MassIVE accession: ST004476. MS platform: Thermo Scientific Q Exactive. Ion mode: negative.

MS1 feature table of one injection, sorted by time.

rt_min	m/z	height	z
3.19	165.020	1.1e5	-
3.19	141.071	8.8e4	-
3.19	126.904	7.8e4	-
3.19	106.025	6.2e4	-
3.19	179.903	5.9e4	-
3.19	118.051	5.7e4	-
3.19	235.864	4.6e4	-
3.20	187.861	4.3e5	-
3.20	227.015	5.7e4	-
3.20	143.865	5.3e4	-
3.20	312.908	4.9e4	-
3.20	92.011	4.8e4	-
3.21	189.858	2.8e5	1
3.21	161.876	5.6e4	-
3.22	212.887	5.6e4	-
3.23	220.032	1.6e5	-
3.23	253.031	1.5e5	-
3.23	177.905	1.1e5	-
3.23	183.037	1.0e5	-
3.23	278.000	4.5e4	-
3.24	119.077	1.8e5	-
3.24	214.884	5.2e4	-
3.26	125.899	3.4e5	-
3.26	246.075	1.6e5	-
3.26	158.061	8.0e4	-
3.26	222.030	7.1e4	-
3.26	166.051	7.0e4	-
3.26	144.045	6.9e4	-
3.27	125.900	4.6e5	-
3.27	127.897	1.5e5	-
3.27	239.059	1.3e5	-
3.27	148.952	1.1e5	-
3.27	116.051	1.0e5	-
3.28	165.069	7.6e4	-
3.28	155.874	5.1e4	-
3.28	148.048	4.5e4	-
3.29	119.077	1.9e5	-
3.29	141.071	1.0e5	-
3.29	667.176	5.1e4	-
3.30	96.962	7.3e4	-
